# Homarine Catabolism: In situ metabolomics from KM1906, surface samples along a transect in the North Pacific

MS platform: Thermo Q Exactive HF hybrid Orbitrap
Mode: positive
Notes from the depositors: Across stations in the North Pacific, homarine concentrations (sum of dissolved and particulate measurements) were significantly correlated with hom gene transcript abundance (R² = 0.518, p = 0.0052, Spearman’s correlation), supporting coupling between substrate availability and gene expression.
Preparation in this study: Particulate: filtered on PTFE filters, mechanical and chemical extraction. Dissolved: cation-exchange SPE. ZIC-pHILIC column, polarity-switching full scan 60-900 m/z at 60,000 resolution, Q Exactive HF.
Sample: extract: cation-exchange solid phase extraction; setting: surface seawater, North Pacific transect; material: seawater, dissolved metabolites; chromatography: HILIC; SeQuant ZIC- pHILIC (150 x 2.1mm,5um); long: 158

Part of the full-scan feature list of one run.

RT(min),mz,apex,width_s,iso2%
0.05,115.076,3.5e5,4,-
0.05,170.027,2.5e5,6,-
0.05,100.040,1.1e5,6,-
0.07,231.116,1.3e7,4,4
0.07,60.045,1.3e6,4,-
0.07,102.092,1.0e6,4,-
0.07,228.069,9.7e5,4,-
0.07,210.058,6.1e5,5,-
0.07,230.085,3.9e5,6,-
0.07,226.054,1.5e5,7,-
0.07,91.041,1.3e5,7,-
0.07,99.056,1.2e5,6,-
0.09,113.108,2.0e8,3,-
0.09,74.097,1.1e8,4,-
0.09,72.081,6.6e7,3,-
0.09,157.134,5.1e7,3,-
0.09,96.081,4.3e7,3,-
0.09,88.076,2.4e7,3,-
0.09,114.092,1.9e7,3,-
0.09,132.102,1.7e7,3,-
0.09,116.107,1.6e7,3,-
0.09,141.139,1.2e7,3,-
0.09,98.097,1.1e7,3,-
0.09,112.076,1.0e7,3,-
0.09,100.113,7.9e6,3,-
0.09,87.092,2.8e6,6,-
0.09,97.077,2.5e6,3,-
0.09,131.118,2.0e6,11,-
0.09,140.107,1.7e6,3,-
0.09,154.134,1.4e6,4,-
0.09,94.066,1.3e6,5,-
0.09,144.138,1.2e6,3,-
0.09,85.077,1.2e6,5,-
0.09,142.123,1.1e6,3,-
0.09,90.092,1.1e6,3,-
0.09,86.061,9.7e5,4,-
0.09,86.097,7.4e5,3,-
0.09,118.087,7.2e5,101,-
0.09,80.050,6.5e5,4,-
0.09,75.094,5.1e5,3,-
0.09,129.102,4.7e5,3,-
0.09,119.069,4.6e5,5,-
0.09,118.123,3.5e5,3,-
0.09,84.081,3.2e5,4,-
0.09,128.144,2.9e5,3,-
0.09,174.113,2.8e5,3,-
0.09,109.076,2.7e5,3,-
0.09,227.367,2.5e5,8,-
0.09,73.078,2.3e5,3,-
0.09,186.149,1.9e5,3,-
0.09,391.284,1.9e5,8,-
0.10,128.954,1.2e6,4,-
0.10,139.018,3.5e5,4,-
0.10,145.170,3.1e5,3,-
0.10,62.983,2.5e5,4,-
0.10,273.127,1.5e5,4,-
0.10,168.946,9.7e4,4,-
0.12,89.108,9.7e5,15,-
0.12,383.400,2.4e5,90,-
0.14,132.122,1.2e5,9,-
0.15,324.077,5.2e5,11,-
0.15,397.167,2.8e5,6,-
0.15,369.135,1.9e5,8,-
0.15,93.022,1.2e5,15,-
0.17,284.197,4.3e5,85,-
0.17,339.265,3.6e5,89,-
0.17,363.088,1.1e5,7,-
0.18,194.085,3.5e5,72,-
0.20,520.356,2.0e5,22,-
0.20,108.081,1.4e5,26,-
0.21,297.050,1.7e5,86,-
0.21,257.153,9.3e4,31,-
0.28,94.066,3.0e5,18,-
0.31,341.104,8.5e5,86,-
0.31,269.035,3.5e5,86,-
0.34,84.064,1.3e5,17,-
0.42,296.046,4.0e6,86,-
0.43,286.118,1.3e5,76,41
0.51,112.062,1.3e5,16,-
0.77,241.060,9.1e4,91,-
0.79,94.066,1.4e5,112,-
0.79,95.025,1.3e5,57,-
0.96,98.097,1.9e5,253,-
1.28,112.062,1.8e5,13,-
1.28,84.064,1.5e5,53,-
1.39,70.066,3.9e5,33,-
1.44,335.011,1.0e5,7,-
1.52,124.087,6.1e5,97,-
1.53,460.270,3.6e5,11,7
1.53,432.239,3.3e5,12,5
1.55,415.212,2.1e5,10,-
1.55,246.149,1.1e5,9,-
1.55,223.097,8.9e4,26,-
1.55,264.145,8.8e4,6,-
1.56,236.113,4.2e5,8,-
1.56,159.065,1.5e5,8,-
1.60,367.095,2.4e5,12,-
1.60,236.165,1.9e5,8,-
1.60,272.970,1.9e5,17,-
1.64,163.076,7.6e5,10,-
1.64,239.128,6.4e5,10,-
1.64,158.154,2.2e5,11,-
1.66,64.017,1.3e5,18,-
1.66,235.154,9.9e4,8,-
1.66,202.144,9.6e4,8,-
1.66,165.091,9.6e4,8,-
1.66,191.164,9.4e4,10,-
1.66,181.123,7.9e4,18,-
1.66,185.118,7.8e4,6,-
1.67,199.181,2.6e6,9,-
1.67,234.077,3.3e5,115,-
1.67,284.186,2.8e5,11,-
1.67,245.096,1.6e5,13,-
1.67,101.060,1.3e5,13,-
1.67,252.217,8.7e4,6,-
1.67,111.081,8.1e4,11,-
1.67,255.159,8.1e4,7,-
1.67,238.165,8.0e4,9,-
1.69,259.148,1.7e6,17,-
1.69,217.107,5.8e5,6,-
1.69,207.159,3.9e5,7,12
1.69,224.186,2.3e5,7,-
1.69,153.091,9.8e4,19,-
1.69,188.128,8.8e4,9,-
1.71,105.034,3.3e5,10,-
1.71,234.134,2.7e5,6,-
1.71,119.069,2.5e5,39,-
1.71,273.127,2.3e5,9,-
1.71,169.086,2.0e5,6,-
1.71,228.196,1.4e5,27,-
1.71,173.081,1.3e5,6,-
1.71,95.050,1.2e5,31,-
1.71,300.217,1.1e5,7,-
1.72,163.133,1.7e7,6,1
1.72,180.160,5.4e6,6,-
1.72,107.071,1.5e6,6,4
1.72,149.060,1.1e6,7,-
1.72,211.097,6.1e5,6,-
1.72,251.186,5.4e5,7,-
1.72,208.191,5.4e5,6,-
1.72,130.087,3.5e5,7,-
1.72,256.155,2.2e5,9,-
1.72,144.139,2.1e5,7,-
1.72,83.086,1.2e5,7,-
1.72,228.123,1.2e5,7,-
1.72,101.097,1.1e5,7,-
1.72,262.165,8.5e4,10,-
1.74,89.060,5.7e5,6,-
1.74,252.067,1.1e5,7,-
1.74,169.123,9.1e4,17,-
1.75,70.066,3.6e5,17,-
1.77,118.087,4.4e5,6,-
1.77,204.102,3.8e5,8,-
1.77,191.128,1.1e5,9,-
1.77,89.072,9.4e4,10,-
1.78,171.149,1.1e7,8,-
1.78,196.170,9.9e6,10,1
1.78,275.143,8.5e5,7,5
1.78,230.085,5.6e5,7,-
1.78,149.117,2.5e5,7,-
1.78,212.074,2.4e5,8,-
1.78,213.160,2.1e5,9,-
1.78,128.954,2.0e5,11,-
1.78,73.066,2.0e5,14,-
1.78,170.027,1.6e5,9,-
1.78,241.228,1.4e5,8,-
1.78,210.059,1.0e5,12,-
1.78,91.055,1.0e5,54,-
1.78,172.146,8.6e4,6,-
1.80,198.185,2.6e6,12,-
1.80,124.087,5.9e5,6,-
1.80,225.196,3.0e5,17,-
1.80,246.170,1.5e5,8,-
1.80,195.157,1.3e5,10,-
1.80,155.107,9.8e4,10,-
1.80,107.086,8.5e4,34,-
1.80,218.139,8.2e4,7,-
1.80,109.102,8.1e4,21,-
1.80,146.118,7.9e4,7,-
1.81,183.102,1.8e5,9,-
1.83,135.097,1.2e5,6,-
1.83,134.090,1.1e5,6,-
1.83,62.983,8.3e4,24,-
1.84,194.154,1.1e6,10,-
1.84,229.228,2.6e5,9,-
1.84,367.332,2.5e5,6,-
1.84,238.202,1.5e5,7,-
1.84,172.133,1.0e5,31,-
1.84,186.149,8.8e4,12,-
1.84,196.118,8.4e4,6,-
1.86,184.170,4.0e7,10,1
1.86,193.144,7.4e5,6,-
1.86,210.170,3.7e5,6,39
1.86,142.123,3.6e5,15,-
1.86,388.255,2.4e5,7,-
1.86,156.139,1.9e5,11,-
1.86,432.281,1.0e5,11,-
1.87,135.102,3.9e5,6,-
1.87,182.139,9.0e4,6,-
1.89,159.113,9.3e4,7,-
1.89,348.249,8.6e4,10,-
1.89,128.107,8.1e4,26,-
1.90,344.229,2.7e5,8,14
1.90,347.243,1.9e5,10,-
1.90,346.175,1.4e5,13,-
1.92,198.149,8.9e4,20,-
1.93,345.169,9.3e4,9,-
1.95,166.087,2.3e6,7,-
1.96,300.202,2.8e5,7,-
1.98,112.062,2.3e5,13,-
1.98,126.092,1.1e5,11,-
1.98,154.086,1.1e5,8,-
1.98,283.175,1.0e5,7,-
2.00,179.128,1.1e5,8,-
2.00,143.107,1.1e5,8,-
2.01,151.092,3.3e5,7,-
2.01,167.107,2.7e5,10,-
2.03,248.186,1.9e5,8,-
2.03,185.117,1.4e5,11,-
2.03,226.180,8.9e4,12,-
2.03,369.135,8.7e4,18,-
2.04,239.149,4.6e5,6,-
2.04,256.176,2.5e5,6,-
2.04,112.076,1.8e5,92,-
2.06,100.076,1.2e6,8,-
2.06,190.050,3.7e5,8,-
2.06,324.077,1.5e5,43,-
2.06,138.092,9.6e4,22,-
2.09,152.128,3.6e5,7,-
2.09,135.102,3.1e5,7,-
2.09,117.091,1.0e5,7,-
2.11,117.103,1.2e5,7,-
2.11,268.062,1.2e5,9,-
2.12,132.102,4.3e5,177,-
2.12,302.196,2.9e5,8,-
2.12,84.064,1.5e5,135,-
2.12,95.025,1.3e5,99,-
2.12,344.207,9.7e4,9,-
2.12,184.181,9.3e4,398,-
2.12,155.118,9.1e4,8,-
2.12,286.012,8.5e4,9,-
2.14,114.092,1.1e7,7,-
2.14,195.123,1.4e6,6,-
2.14,212.149,2.7e5,7,-
2.14,219.057,2.3e5,6,-
2.14,536.210,2.1e5,5,-
2.14,291.137,1.2e5,6,-
2.14,103.087,9.9e4,7,-
2.15,520.356,1.1e5,8,-
2.17,244.986,1.1e5,9,-
2.18,135.097,9.4e5,7,-
2.18,200.165,1.9e5,14,-
2.18,136.100,8.7e4,7,-
2.20,182.154,1.6e5,8,-
2.20,181.026,8.8e4,6,-
2.21,154.050,1.0e5,8,-
2.23,202.180,1.7e6,7,-
2.23,146.060,5.5e5,6,-
2.23,227.176,3.3e5,6,-
2.23,158.118,1.7e5,9,-
2.25,151.097,1.8e6,5,-
2.25,168.123,1.1e6,5,17
2.25,116.107,3.5e5,23,-
2.25,239.082,3.3e5,7,-
2.25,214.050,2.7e5,4,-
2.25,200.071,2.6e5,4,-
2.25,169.102,2.2e5,5,-
2.25,187.144,2.0e5,4,-
2.25,198.149,1.6e5,4,-
2.25,89.060,1.5e5,4,-
2.25,98.061,1.2e5,6,-
2.25,196.155,1.2e5,3,-
2.25,216.160,1.1e5,4,-
2.25,180.102,1.0e5,7,-
2.25,200.128,9.8e4,7,-
2.25,99.045,9.8e4,4,-
2.25,95.086,9.7e4,6,-
2.25,155.107,9.6e4,5,-
2.25,224.071,9.4e4,6,-
2.25,421.093,8.2e4,6,-
2.26,247.167,4.6e6,5,1
2.26,174.055,2.8e6,4,-
2.26,124.087,2.4e6,5,-
2.26,239.139,1.3e6,5,-
2.26,284.197,9.4e5,5,-
2.26,88.040,8.4e5,4,-
2.26,150.076,6.4e5,4,-
2.26,62.061,2.8e5,61,-
2.26,144.102,2.4e5,5,-
2.26,130.087,1.9e5,8,-
2.26,165.114,1.8e5,6,-
2.26,186.113,1.7e5,5,-
2.26,110.061,1.7e5,11,-
2.26,188.071,1.3e5,4,-
2.26,261.121,1.2e5,5,-
2.26,206.140,1.1e5,5,-
2.26,195.134,1.1e5,4,-
2.26,156.102,9.5e4,21,-
2.26,184.134,9.1e4,6,-
2.26,248.164,8.6e4,5,-
2.26,152.071,8.0e4,8,-
2.28,119.061,2.5e5,11,-
2.28,98.072,1.4e5,73,-
2.28,217.107,1.3e5,6,-
2.28,280.176,9.0e4,5,-
2.29,141.114,9.4e4,34,-
2.31,125.071,4.0e5,16,-
2.31,89.108,2.8e5,102,-
2.32,225.208,1.4e5,38,-
2.36,122.024,1.1e5,32,-
2.39,128.954,3.5e5,40,-
2.43,62.983,1.1e5,38,-
2.45,62.061,3.3e5,23,-
2.46,89.072,1.9e5,17,-
2.53,144.982,8.7e5,16,40
2.53,140.034,5.8e5,33,-
2.54,353.937,1.1e5,18,-
2.57,61.040,1.1e5,73,-
2.59,146.060,3.1e5,21,5
2.62,147.055,1.5e5,41,-
2.75,97.040,4.7e5,19,-
2.76,112.062,1.7e5,11,-
2.78,96.045,7.7e5,20,-
2.78,116.107,2.8e5,41,-
2.80,141.114,8.1e4,8,-
2.81,182.165,1.8e5,370,-
2.91,62.061,2.7e5,8,-
2.91,175.039,2.3e5,25,-
2.91,75.101,2.1e5,22,-
2.95,62.061,2.9e5,7,-
2.95,95.025,1.2e5,45,-
2.97,359.243,1.0e5,55,-
3.08,314.185,1.1e5,56,-
3.19,130.159,2.9e5,35,-
3.20,116.107,2.6e5,11,-
3.20,125.071,2.2e5,32,-
3.20,141.114,8.0e4,11,-
3.28,62.061,2.9e5,18,-
3.50,112.062,2.4e5,16,-
3.50,95.061,1.6e5,270,-
3.50,120.056,1.2e5,17,-
3.52,131.118,2.6e5,110,-
3.53,70.066,4.4e5,353,-
3.53,269.035,3.2e5,340,-
3.55,116.107,2.8e5,34,-
3.55,100.076,2.6e5,50,-
3.55,125.071,2.5e5,17,-
3.55,128.954,2.4e5,108,-
3.56,140.034,1.1e5,25,-
3.63,75.056,1.6e5,22,-
3.66,62.061,2.9e5,18,-
3.67,75.100,2.3e5,92,-
3.67,98.061,1.1e5,26,-
3.72,84.064,1.5e5,87,-
3.73,117.074,1.1e5,24,-
3.78,116.071,2.0e6,24,-
3.78,125.071,2.2e5,52,-
3.81,161.005,8.6e4,20,-
3.84,62.061,2.6e5,7,-
3.87,116.107,2.5e5,12,-
3.90,119.069,1.5e5,103,-
3.93,141.114,8.5e4,12,-
3.95,124.040,1.8e6,37,-
3.95,118.123,1.1e5,39,-
4.01,95.025,1.4e5,35,-
4.01,125.043,1.3e5,34,-
4.01,100.113,1.3e5,64,-
4.06,88.076,2.4e6,12,-
4.07,95.025,1.4e5,64,-
4.07,141.114,7.8e4,12,-
4.11,62.061,3.0e5,34,-
4.37,383.153,1.2e5,39,-
4.48,112.062,1.3e5,21,-
4.51,87.092,2.7e5,216,-
4.56,100.076,2.0e5,38,-
4.56,125.071,1.9e5,15,-
4.61,273.089,8.2e4,32,-
4.62,116.107,2.9e5,208,-
4.64,85.052,5.3e5,19,-
4.67,163.050,8.3e4,38,-
4.73,62.061,3.0e5,19,-
4.83,132.102,3.1e5,35,-
4.84,96.045,3.9e6,26,-
4.86,62.061,3.2e5,30,-
4.89,190.050,8.4e4,49,-
4.93,125.071,2.1e5,16,-
5.04,84.064,1.4e5,6,-
5.11,100.076,1.8e5,6,-
5.18,112.062,1.7e5,10,-
5.18,143.084,9.1e4,4,-
5.23,107.967,2.4e5,41,-
5.23,125.071,2.0e5,18,-
5.24,132.102,2.8e5,4,-
5.24,75.100,2.0e5,31,-
5.32,80.050,8.9e4,31,-
5.33,132.102,3.1e5,5,-
5.33,520.356,1.2e5,33,-
5.35,207.124,3.2e5,549,-
5.35,141.114,8.5e4,7,-
5.37,276.196,6.4e5,888,-
